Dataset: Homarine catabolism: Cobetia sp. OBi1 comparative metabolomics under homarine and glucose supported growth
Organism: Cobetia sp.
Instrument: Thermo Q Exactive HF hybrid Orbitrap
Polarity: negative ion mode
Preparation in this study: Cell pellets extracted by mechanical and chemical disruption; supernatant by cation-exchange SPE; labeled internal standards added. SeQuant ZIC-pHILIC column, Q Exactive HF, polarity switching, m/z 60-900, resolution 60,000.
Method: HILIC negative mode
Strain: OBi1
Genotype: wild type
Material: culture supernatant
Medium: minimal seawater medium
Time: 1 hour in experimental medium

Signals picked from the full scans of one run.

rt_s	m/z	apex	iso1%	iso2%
332	93.053	9.2e4	-	-
333	176.032	6.1e4	-	-
334	61.998	2.0e5	-	-
334	221.154	1.0e5	-	-
335	440.187	7.7e4	-	-
336	120.056	3.5e5	-	-
336	241.073	6.8e4	-	-
337	61.001	3.2e5	-	-
337	241.218	6.8e4	-	-
337	137.035	6.7e4	-	-
338	143.107	2.1e5	-	-
338	64.000	1.4e5	-	-
338	269.091	1.2e5	-	-
338	185.108	1.1e5	-	-
338	170.084	8.2e4	-	-
338	152.035	6.8e4	-	-
339	229.098	3.7e5	20	-
339	293.061	1.9e5	-	-
339	110.060	1.4e5	-	-
339	117.018	9.1e4	-	-
339	340.203	6.5e4	-	-
340	227.166	1.2e5	-	-
340	238.089	6.9e4	-	-
340	239.140	1.3e5	-	-
341	81.045	3.7e5	-	-
341	133.051	3.5e5	-	-
341	163.062	2.9e5	-	-
341	84.008	2.5e5	-	-
341	186.078	1.8e5	-	-
341	198.040	1.2e5	-	-
342	145.051	5.1e5	-	-
342	120.056	4.3e5	-	-
342	82.029	4.2e5	-	-
342	68.013	4.2e5	-	-
342	105.045	3.9e5	-	-
342	131.036	3.4e5	-	-
342	123.055	3.2e5	-	-
342	110.035	3.2e5	-	-
342	121.051	2.9e5	-	-
342	150.067	2.8e5	-	-
342	111.055	2.8e5	-	-
342	134.035	2.7e5	-	-
342	122.035	2.6e5	-	-
342	95.024	2.5e5	-	-
342	124.051	2.5e5	-	-
342	157.051	2.5e5	-	-
342	148.051	2.5e5	-	-
342	118.040	2.2e5	-	-
342	171.067	2.2e5	-	-
342	159.067	2.2e5	-	-
342	147.067	2.2e5	-	-
342	67.029	2.1e5	-	-
342	72.992	2.0e5	-	-
342	107.024	2.0e5	-	-
342	65.997	1.9e5	-	-
342	90.009	1.8e5	-	-
342	162.067	1.8e5	-	-
342	108.056	1.6e5	-	-
342	74.024	1.1e5	-	-
342	146.072	1.1e5	-	-
342	96.008	1.0e5	-	-
342	144.056	9.1e4	-	-
342	139.937	6.4e4	-	-
344	403.064	6.3e4	-	-
348	117.091	8.1e4	-	-
349	129.055	6.6e4	-	-
350	173.083	1.3e5	-	-
350	189.078	7.1e4	-	-
350	63.961	6.7e4	-	-
350	411.090	6.6e4	-	-
350	71.013	6.6e4	-	-
351	154.014	7.0e4	-	-
352	411.057	8.1e4	-	-
353	206.163	1.4e5	-	-
355	258.922	6.7e4	-	-
357	202.006	1.3e5	-	-
358	473.284	2.0e5	-	-
358	143.071	7.4e4	-	-
358	184.983	6.4e4	-	-
359	93.033	3.0e5	-	-
359	112.998	1.7e5	-	-
359	93.020	9.9e4	-	-
359	238.128	7.0e4	-	-
359	145.051	3.9e5	-	-
359	147.067	2.7e5	-	-
359	186.078	2.4e5	-	-
359	95.024	2.0e5	-	-
359	66.009	2.0e5	-	-
359	122.035	1.9e5	-	-
359	138.066	1.8e5	-	-
359	177.078	1.6e5	-	-
359	108.056	1.5e5	-	-
359	149.046	1.1e5	-	-
359	68.024	1.0e5	-	-
359	161.083	7.7e4	-	-
360	474.287	7.0e4	-	-
361	130.040	3.5e5	-	-
361	171.067	2.9e5	-	-
361	144.056	1.6e5	-	-
361	175.062	1.4e5	-	-
361	172.062	1.0e5	-	-
362	125.035	8.3e4	-	-
362	74.024	8.2e4	-	-
363	116.024	1.3e5	-	-
363	189.078	1.2e5	-	-
363	162.067	9.4e4	-	-
363	188.093	9.4e4	-	-
363	135.055	7.5e4	-	-
364	92.024	4.3e5	-	-
364	68.013	3.3e5	-	-
364	136.051	2.8e5	-	-
364	82.029	2.5e5	-	-
364	99.019	1.7e5	-	-
364	93.008	1.5e5	-	-
364	76.987	1.5e5	-	-
364	69.008	1.3e5	-	-
364	459.066	1.0e5	-	-
364	117.055	9.1e4	-	-
364	340.204	6.2e4	-	-
366	146.024	1.0e5	-	-
366	166.050	7.1e4	-	-
368	337.331	1.1e5	-	-
368	310.902	6.2e4	-	-
369	130.040	3.1e5	-	-
369	373.968	2.8e5	-	-
369	281.249	8.1e4	-	-
369	265.158	7.0e4	-	-
369	201.001	7.0e4	-	-
370	292.192	9.9e4	-	-
370	135.035	9.9e4	-	-
371	284.980	2.0e5	-	-
372	451.946	2.1e5	-	-
372	61.998	1.5e5	-	-
372	422.995	1.2e5	-	-
372	212.018	1.0e5	-	-
372	115.003	6.5e4	-	-
372	300.980	6.4e4	-	-
373	157.051	3.8e5	-	-
373	221.984	1.9e5	-	-
373	189.078	1.7e5	-	-
374	212.133	1.3e5	-	-
374	258.044	1.0e5	-	-
374	100.003	9.5e4	-	-
374	61.017	8.8e4	-	-
375	293.176	2.2e5	-	-
375	411.091	9.6e4	-	-
376	253.087	7.8e4	-	-
378	162.078	1.1e5	-	-
378	185.083	1.0e5	-	-
378	200.094	1.0e5	-	-
378	272.884	6.5e4	-	-
379	82.029	4.1e5	-	-
379	134.035	3.4e5	-	-
379	124.051	2.6e5	-	-
379	138.066	2.4e5	-	-
379	65.997	2.2e5	-	-
379	95.024	2.1e5	-	-
379	97.040	1.9e5	-	-
379	175.062	1.5e5	-	-
379	149.046	1.2e5	-	-
379	117.018	1.0e5	-	-
379	168.050	9.4e4	-	-
379	135.030	9.3e4	-	-
379	236.953	7.7e4	-	-
379	292.892	7.3e4	-	-
379	129.055	6.6e4	-	-
380	120.056	4.8e5	-	-
380	133.051	4.8e5	-	-
380	136.051	4.1e5	-	-
380	121.051	4.1e5	-	-
380	163.062	4.0e5	-	-
380	123.055	3.8e5	-	-
380	130.040	3.8e5	-	-
380	148.051	3.6e5	-	-
380	150.067	3.5e5	-	-
380	147.067	3.4e5	-	-
380	105.045	3.2e5	-	-
380	81.045	3.2e5	-	-
380	159.067	3.1e5	-	-
380	118.040	3.0e5	-	-
380	186.078	3.0e5	-	-
380	66.009	3.0e5	-	-
380	131.035	2.8e5	-	-
380	171.067	2.8e5	-	-
380	111.055	2.8e5	-	-
380	108.056	2.7e5	-	-
380	122.035	2.6e5	-	-
380	134.071	2.2e5	-	-
380	107.024	2.1e5	-	-
380	173.083	2.0e5	-	-
380	67.029	1.8e5	-	-
380	108.019	1.7e5	-	-
380	162.067	1.7e5	-	-
380	96.056	1.7e5	-	-
380	177.078	1.7e5	-	-
380	135.067	1.6e5	-	-
380	146.072	1.4e5	-	-
380	76.987	1.3e5	-	-
380	121.040	1.2e5	-	-
380	116.024	1.2e5	-	-
